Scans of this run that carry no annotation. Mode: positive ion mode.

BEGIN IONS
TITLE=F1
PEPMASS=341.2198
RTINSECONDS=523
240.237 8
301.076 100
301.146 5
302.079 17
END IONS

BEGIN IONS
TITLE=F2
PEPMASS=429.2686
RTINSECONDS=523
309.270 5
309.281 15
309.292 5
310.290 4
311.294 100
312.297 16
396.284 4
410.438 4
END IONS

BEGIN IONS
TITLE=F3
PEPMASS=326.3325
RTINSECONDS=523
215.888 7
243.884 100
244.884 7
245.880 39
246.883 5
285.108 7
END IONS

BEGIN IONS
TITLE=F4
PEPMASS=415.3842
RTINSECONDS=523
297.277 4
366.411 4
378.413 9
396.421 100
397.424 38
END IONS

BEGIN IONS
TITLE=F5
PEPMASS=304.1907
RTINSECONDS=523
161.128 34
161.139 32
163.146 28
179.112 42
184.885 100
197.129 42
212.237 55
226.038 27
233.170 64
265.029 27
265.046 33
265.174 30
265.201 45
287.225 57
END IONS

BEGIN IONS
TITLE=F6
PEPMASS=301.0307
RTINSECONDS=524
167.101 55
185.113 59
217.889 62
218.091 56
219.067 74
243.142 58
256.259 60
259.215 58
267.175 52
278.347 100
283.279 78
END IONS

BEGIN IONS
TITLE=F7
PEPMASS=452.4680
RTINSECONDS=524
154.054 10
250.095 6
288.149 8
305.065 6
352.350 20
369.113 6
371.158 100
371.174 41
372.150 9
372.167 26
373.169 7
378.409 10
413.268 22
420.424 6
END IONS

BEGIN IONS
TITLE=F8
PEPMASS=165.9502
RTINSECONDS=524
150.054 56
152.062 100
END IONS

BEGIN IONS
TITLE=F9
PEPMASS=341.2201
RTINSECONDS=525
240.229 8
301.074 100
302.079 15
END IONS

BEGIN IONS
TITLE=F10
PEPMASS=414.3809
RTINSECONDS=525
297.281 5
366.412 7
374.304 10
375.303 3
378.406 6
378.425 3
396.421 100
397.425 23
END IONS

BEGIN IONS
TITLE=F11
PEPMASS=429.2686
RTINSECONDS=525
301.136 3
309.281 16
310.281 3
311.294 100
312.299 18
317.140 4
396.287 4
END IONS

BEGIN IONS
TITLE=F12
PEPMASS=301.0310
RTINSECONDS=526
179.006 55
185.134 48
206.131 53
212.237 100
217.880 62
219.000 61
219.018 64
259.101 57
259.170 79
259.232 54
260.091 53
263.235 53
282.280 68
284.294 58
END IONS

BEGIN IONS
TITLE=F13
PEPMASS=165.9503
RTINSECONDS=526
150.058 100
END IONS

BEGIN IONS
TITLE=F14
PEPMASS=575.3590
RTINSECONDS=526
239.238 63
244.057 44
247.073 46
247.236 40
353.253 100
353.274 77
405.234 39
407.222 78
413.285 68
448.328 47
475.275 41
487.387 50
488.399 50
496.758 48
END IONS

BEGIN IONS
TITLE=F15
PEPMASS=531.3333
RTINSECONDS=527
165.096 70
173.012 52
206.047 42
211.093 36
409.713 46
410.119 42
410.131 73
454.306 49
496.335 56
517.055 55
531.341 100
END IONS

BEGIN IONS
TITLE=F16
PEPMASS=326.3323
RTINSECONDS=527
215.891 9
243.884 100
244.883 7
245.881 43
285.096 5
285.109 7
END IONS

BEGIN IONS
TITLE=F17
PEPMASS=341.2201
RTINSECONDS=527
240.232 5
301.075 100
302.079 18
END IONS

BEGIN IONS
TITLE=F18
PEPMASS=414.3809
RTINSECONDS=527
297.281 10
366.423 4
374.290 5
374.311 9
378.409 11
396.420 100
397.411 9
397.428 15
397.444 4
398.413 3
END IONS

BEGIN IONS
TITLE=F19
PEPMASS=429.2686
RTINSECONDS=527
309.280 16
311.295 100
312.288 5
312.299 18
410.438 6
END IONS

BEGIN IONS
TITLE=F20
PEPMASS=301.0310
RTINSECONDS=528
165.068 30
186.102 53
213.079 31
218.027 67
221.066 56
238.169 29
255.186 35
258.921 67
259.045 46
260.054 47
261.018 42
261.110 76
284.280 100
286.214 31
END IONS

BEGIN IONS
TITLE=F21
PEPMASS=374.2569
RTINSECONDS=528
170.999 23
199.847 24
253.219 21
255.234 100
256.238 31
284.254 18
284.268 36
326.997 19
332.118 32
335.158 35
335.220 37
335.256 20
336.251 92
358.259 18
END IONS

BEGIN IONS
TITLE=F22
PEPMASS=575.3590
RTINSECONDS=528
182.039 29
191.077 34
193.119 30
310.331 29
322.326 29
338.391 33
339.304 50
339.333 30
405.214 53
447.296 30
449.246 41
535.501 30
558.383 33
575.351 100
END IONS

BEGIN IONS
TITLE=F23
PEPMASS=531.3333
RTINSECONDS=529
165.086 88
192.179 90
199.054 78
201.123 100
275.111 75
305.807 93
323.267 69
368.670 80
406.404 92
412.129 81
458.223 69
464.046 73
497.312 88
500.358 69
END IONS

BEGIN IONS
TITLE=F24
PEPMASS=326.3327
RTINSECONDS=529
215.891 12
243.884 100
244.879 6
244.890 13
245.880 50
285.105 7
END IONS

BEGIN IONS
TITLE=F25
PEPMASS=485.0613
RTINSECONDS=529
240.782 41
339.271 36
430.325 39
443.202 100
END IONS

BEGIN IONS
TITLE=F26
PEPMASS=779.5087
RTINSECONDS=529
476.335 79
494.347 71
494.366 38
495.359 30
520.364 100
520.396 24
521.373 29
738.328 21
END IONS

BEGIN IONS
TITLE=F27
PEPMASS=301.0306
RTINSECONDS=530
167.105 61
174.982 65
175.038 83
189.170 71
219.004 62
221.067 59
243.209 91
258.239 61
259.024 62
259.170 67
264.072 76
282.062 100
283.263 61
286.219 66
END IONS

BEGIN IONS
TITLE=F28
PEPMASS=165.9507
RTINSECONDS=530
165.065 1
165.077 1
165.119 1
165.129 3
165.139 3
165.176 1
165.982 100
166.065 1
166.082 2
166.095 1
166.125 5
END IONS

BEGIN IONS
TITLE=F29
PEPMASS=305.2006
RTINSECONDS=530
184.887 100
195.143 50
212.228 30
220.159 26
225.907 53
225.913 27
226.039 23
226.047 26
227.024 29
235.206 64
249.181 30
262.051 28
263.240 26
265.036 29
END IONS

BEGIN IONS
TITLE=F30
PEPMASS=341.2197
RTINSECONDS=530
240.235 7
301.076 100
302.080 13
END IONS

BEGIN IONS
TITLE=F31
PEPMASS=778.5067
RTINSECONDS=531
161.122 22
183.116 25
236.145 27
395.387 19
476.337 24
476.363 44
476.375 23
477.351 19
493.390 18
494.340 75
495.350 27
503.355 19
520.368 100
END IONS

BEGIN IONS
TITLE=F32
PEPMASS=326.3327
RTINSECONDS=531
215.887 11
217.888 5
243.885 100
244.883 12
245.880 40
285.102 7
END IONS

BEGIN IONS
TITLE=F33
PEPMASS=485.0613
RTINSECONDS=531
245.132 30
260.160 100
303.153 32
315.793 32
350.276 33
369.372 42
418.336 44
427.260 52
430.325 81
440.239 32
450.415 34
466.389 32
467.897 35
478.010 38
END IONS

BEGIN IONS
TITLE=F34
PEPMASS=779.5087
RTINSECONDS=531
184.080 28
189.244 17
373.136 15
476.328 20
476.351 58
494.358 33
494.931 18
502.367 16
520.368 100
681.116 15
716.116 17
719.377 16
763.797 31
770.176 18
END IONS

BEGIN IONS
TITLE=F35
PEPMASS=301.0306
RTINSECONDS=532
163.107 62
217.892 100
217.974 71
258.907 86
260.870 99
261.113 61
262.000 76
263.013 81
263.076 97
263.191 89
267.085 77
272.295 79
286.206 72
287.240 72
END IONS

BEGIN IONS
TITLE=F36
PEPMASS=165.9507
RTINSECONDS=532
149.992 100
151.087 78
151.133 70
END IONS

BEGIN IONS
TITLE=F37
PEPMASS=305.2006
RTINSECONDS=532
161.132 43
173.129 69
181.156 57
182.121 55
184.879 54
184.888 100
184.897 72
185.886 75
189.136 42
207.082 47
225.910 78
267.037 67
287.147 39
305.205 75
END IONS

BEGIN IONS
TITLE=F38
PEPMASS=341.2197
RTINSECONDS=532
240.232 4
301.075 100
302.079 15
END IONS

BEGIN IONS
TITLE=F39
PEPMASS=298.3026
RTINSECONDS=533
217.010 3
256.264 100
257.265 15
258.269 6
END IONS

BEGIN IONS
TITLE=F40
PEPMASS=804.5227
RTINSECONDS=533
502.356 50
503.359 12
520.366 100
521.357 10
521.378 14
END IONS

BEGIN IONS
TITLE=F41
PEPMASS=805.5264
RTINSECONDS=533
489.251 9
502.338 11
502.357 41
503.353 10
520.364 100
521.368 21
521.388 8
END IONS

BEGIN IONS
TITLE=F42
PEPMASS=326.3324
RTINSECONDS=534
215.888 12
217.889 5
243.884 100
244.885 13
245.880 45
246.877 7
END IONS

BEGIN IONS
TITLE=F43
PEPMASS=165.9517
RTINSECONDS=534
155.074 100
END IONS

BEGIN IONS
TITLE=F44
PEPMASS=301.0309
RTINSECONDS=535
182.154 45
212.237 38
217.887 51
217.898 48
222.873 59
238.219 38
239.116 34
249.111 36
259.120 100
259.282 35
261.903 42
263.080 58
286.230 73
287.225 35
END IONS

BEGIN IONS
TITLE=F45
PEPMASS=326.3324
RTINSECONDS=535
215.891 11
243.884 100
244.885 12
245.880 42
246.880 8
285.108 6
END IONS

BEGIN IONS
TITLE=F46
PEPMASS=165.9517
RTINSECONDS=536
149.993 100
151.086 73
153.181 82
154.075 61
END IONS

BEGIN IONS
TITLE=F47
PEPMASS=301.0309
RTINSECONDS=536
175.149 37
207.146 15
212.105 21
217.872 22
218.997 15
230.154 31
243.890 16
262.109 33
284.296 33
285.298 19
286.217 100
286.228 29
END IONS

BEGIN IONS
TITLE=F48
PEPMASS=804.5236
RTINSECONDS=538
489.247 19
502.360 79
503.360 20
520.345 34
520.361 100
520.384 47
521.361 21
521.381 19
END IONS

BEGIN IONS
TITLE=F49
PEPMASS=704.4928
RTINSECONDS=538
395.336 20
428.345 21
446.352 100
476.341 54
477.339 20
494.348 19
494.367 22
668.618 21
END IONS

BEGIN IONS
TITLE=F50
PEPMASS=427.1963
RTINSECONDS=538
167.105 6
301.144 14
302.148 4
309.280 28
310.285 10
311.295 100
312.299 6
315.130 9
324.326 3
410.426 3
410.447 4
END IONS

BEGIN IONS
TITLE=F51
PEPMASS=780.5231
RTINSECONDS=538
496.379 41
502.359 23
504.373 19
520.369 100
521.381 22
END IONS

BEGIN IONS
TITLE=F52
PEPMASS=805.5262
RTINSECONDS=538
489.242 30
489.262 27
490.247 9
502.353 38
502.370 18
503.365 15
505.249 16
520.365 100
520.395 10
521.353 10
521.377 19
760.607 10
END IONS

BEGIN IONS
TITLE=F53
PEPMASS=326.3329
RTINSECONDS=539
215.892 11
217.884 5
243.885 100
244.883 12
245.880 44
246.882 6
285.109 5
END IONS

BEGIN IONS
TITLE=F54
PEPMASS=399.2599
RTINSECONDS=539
283.264 100
284.266 10
382.408 3
END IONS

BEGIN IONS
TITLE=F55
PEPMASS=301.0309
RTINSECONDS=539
171.173 45
181.185 42
185.118 43
211.214 100
217.873 55
217.889 71
219.885 52
222.066 42
239.150 44
240.239 55
246.088 47
261.923 55
262.268 57
293.064 42
END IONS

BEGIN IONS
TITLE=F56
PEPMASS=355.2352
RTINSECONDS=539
254.868 100
272.876 64
273.886 51
313.137 52
315.204 58
317.201 68
END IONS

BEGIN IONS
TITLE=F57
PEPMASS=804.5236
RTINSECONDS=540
339.202 11
489.252 100
490.259 17
502.357 26
504.373 10
505.243 14
520.347 18
520.370 52
520.396 13
521.369 28
522.383 12
543.294 8
557.260 8
557.284 15
END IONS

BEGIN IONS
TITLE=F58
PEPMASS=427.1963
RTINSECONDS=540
309.280 23
310.279 6
311.295 100
312.293 3
END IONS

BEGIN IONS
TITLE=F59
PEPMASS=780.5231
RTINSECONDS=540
185.134 37
372.112 37
478.356 72
479.350 39
494.341 36
496.359 48
496.378 42
497.300 38
502.363 81
504.386 40
520.364 100
520.384 83
521.371 83
763.660 50
END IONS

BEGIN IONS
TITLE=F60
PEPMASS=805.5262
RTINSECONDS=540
489.250 100
490.246 15
502.353 64
503.363 29
504.371 18
505.245 31
505.377 23
520.360 88
520.382 55
521.373 48
522.409 14
543.280 19
543.300 22
666.474 15
END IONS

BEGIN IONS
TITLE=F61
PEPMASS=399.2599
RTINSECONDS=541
283.264 100
284.266 6
284.277 3
357.143 4
382.405 3
399.254 3
END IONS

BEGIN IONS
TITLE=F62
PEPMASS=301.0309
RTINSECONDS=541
185.123 57
191.179 62
215.140 100
217.898 42
219.000 81
244.995 34
245.190 58
259.137 64
261.109 44
261.142 48
262.096 48
262.235 33
263.081 48
263.127 48
END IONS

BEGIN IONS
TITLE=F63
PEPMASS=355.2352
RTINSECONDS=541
355.240 1
355.281 100
END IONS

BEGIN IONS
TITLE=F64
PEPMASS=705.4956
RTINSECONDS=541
225.108 41
236.147 61
251.167 35
270.243 42
309.285 77
311.279 42
405.346 84
423.370 35
446.348 78
447.357 100
496.342 39
551.326 35
668.589 68
669.605 39
END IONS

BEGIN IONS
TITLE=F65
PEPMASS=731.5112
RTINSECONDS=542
428.343 47
446.348 100
447.350 22
502.356 46
520.365 64
END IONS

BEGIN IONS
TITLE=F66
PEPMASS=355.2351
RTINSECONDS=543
355.282 100
END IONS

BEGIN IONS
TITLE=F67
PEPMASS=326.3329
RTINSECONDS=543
215.887 8
243.884 100
244.886 14
245.880 46
END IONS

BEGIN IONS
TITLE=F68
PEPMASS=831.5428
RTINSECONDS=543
162.114 28
200.136 36
307.226 19
371.168 18
502.343 30
502.370 53
503.370 24
520.364 100
528.378 32
529.357 36
546.384 35
547.372 24
631.446 25
727.505 27
END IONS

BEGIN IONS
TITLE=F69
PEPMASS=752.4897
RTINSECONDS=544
324.863 3
439.318 4
649.481 100
650.463 7
650.490 33
651.474 7
651.498 3
693.474 7
694.483 3
END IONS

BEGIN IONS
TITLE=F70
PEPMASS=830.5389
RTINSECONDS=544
401.325 26
502.360 42
520.353 75
520.377 82
521.367 27
529.383 31
546.381 80
546.411 58
574.477 33
594.476 28
691.596 39
713.424 31
725.521 32
726.516 100
END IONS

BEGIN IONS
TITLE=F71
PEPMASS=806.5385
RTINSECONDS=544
489.249 63
490.266 22
502.359 59
504.367 22
520.365 91
521.359 15
521.378 15
522.383 100
END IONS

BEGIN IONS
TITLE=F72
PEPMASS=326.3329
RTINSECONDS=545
215.892 8
243.883 100
244.884 10
245.881 40
285.104 5
END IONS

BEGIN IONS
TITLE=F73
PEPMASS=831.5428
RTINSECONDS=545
502.325 25
502.357 43
502.377 16
503.388 16
520.368 100
522.349 19
530.388 24
531.094 14
546.380 23
549.413 12
573.067 14
617.469 12
766.452 14
831.539 13
END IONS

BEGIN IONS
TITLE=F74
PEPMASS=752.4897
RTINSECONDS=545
208.140 6
421.255 3
450.315 4
471.346 3
472.364 3
477.322 4
649.485 100
649.519 26
650.487 71
651.498 10
693.468 5
693.503 5
693.540 4
735.546 4
END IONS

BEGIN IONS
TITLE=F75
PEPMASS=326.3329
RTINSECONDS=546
215.889 13
243.884 100
244.888 12
245.880 42
246.883 7
247.879 6
END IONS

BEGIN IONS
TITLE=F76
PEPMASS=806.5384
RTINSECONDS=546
489.248 70
502.359 32
504.365 62
504.386 29
520.356 56
520.377 75
520.400 43
521.352 45
521.380 35
522.380 100
523.394 51
651.464 30
666.469 51
702.534 37
END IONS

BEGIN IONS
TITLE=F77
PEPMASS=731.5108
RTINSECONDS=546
428.340 31
446.350 100
447.352 31
502.354 38
502.373 45
503.363 37
520.347 32
520.368 55
END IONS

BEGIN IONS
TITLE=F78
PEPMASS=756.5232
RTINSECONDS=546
454.358 100
454.381 53
472.369 86
473.364 54
502.348 46
503.369 67
520.382 91
521.363 95
END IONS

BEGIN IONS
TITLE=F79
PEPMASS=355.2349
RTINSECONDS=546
211.964 71
215.866 54
254.868 50
258.883 54
295.893 49
319.294 49
337.309 100
END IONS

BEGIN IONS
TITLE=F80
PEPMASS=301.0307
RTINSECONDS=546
171.130 54
186.125 56
187.022 58
202.998 58
223.036 66
231.141 81
233.131 63
241.234 97
254.069 44
257.100 64
261.103 47
267.218 100
283.177 81
285.174 49
END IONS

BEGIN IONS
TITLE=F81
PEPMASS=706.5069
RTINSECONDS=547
311.280 45
311.300 79
323.271 47
428.338 100
446.344 84
446.364 69
447.355 45
478.346 39
479.363 36
495.262 34
496.354 54
535.456 39
608.404 33
END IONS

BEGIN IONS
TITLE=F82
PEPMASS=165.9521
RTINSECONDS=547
149.994 100
150.017 73
150.050 70
150.064 100
152.145 64
155.972 79
162.005 79
END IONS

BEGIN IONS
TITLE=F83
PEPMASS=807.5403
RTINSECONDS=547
359.265 31
423.480 41
481.200 39
502.341 37
503.345 70
504.365 95
520.352 100
521.380 40
522.361 78
522.379 95
522.402 46
541.275 36
560.226 31
665.450 32
END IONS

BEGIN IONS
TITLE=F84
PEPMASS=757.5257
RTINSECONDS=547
428.341 31
446.351 100
472.352 81
472.368 36
503.357 39
503.379 64
520.359 61
520.400 36
END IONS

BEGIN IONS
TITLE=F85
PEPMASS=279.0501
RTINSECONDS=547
201.044 96
213.898 34
238.970 53
238.985 75
239.020 47
240.238 51
240.973 53
240.984 100
247.237 39
247.248 42
265.249 43
265.258 37
END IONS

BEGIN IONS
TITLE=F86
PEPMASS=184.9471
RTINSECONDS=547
159.817 50
168.050 25
169.108 24
170.016 19
171.059 19
173.085 100
182.098 26
END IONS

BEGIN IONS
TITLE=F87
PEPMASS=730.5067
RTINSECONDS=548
428.346 64
446.343 85
447.355 77
502.358 77
520.350 70
520.397 50
626.487 100
END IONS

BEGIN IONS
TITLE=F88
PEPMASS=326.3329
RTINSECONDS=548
215.893 8
243.884 100
244.885 17
245.881 42
285.104 5
END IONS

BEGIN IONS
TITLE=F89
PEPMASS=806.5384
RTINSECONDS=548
475.350 87
475.371 59
503.234 78
504.230 100
505.352 55
505.395 72
521.356 58
522.404 63
523.371 71
535.446 56
543.308 50
547.405 43
569.389 69
666.450 50
END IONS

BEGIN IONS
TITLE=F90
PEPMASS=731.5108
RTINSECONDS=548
428.337 26
429.340 18
446.354 100
475.336 25
477.261 15
502.359 35
502.381 26
505.371 19
520.368 78
573.478 25
627.489 15
END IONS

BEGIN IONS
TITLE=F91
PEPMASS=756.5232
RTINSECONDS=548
428.339 57
446.352 100
502.371 80
503.375 66
520.366 84
528.367 72
END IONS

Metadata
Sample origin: Zostera marina
Sample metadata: method: UPLC-QTOF DDA MS/MS, 1 uL injection; extract: leaf surface, C18 solid-phase adsorption, methanol elution; material: leaf
Data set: Zostera 171106 CDWpeak 150-1200mz
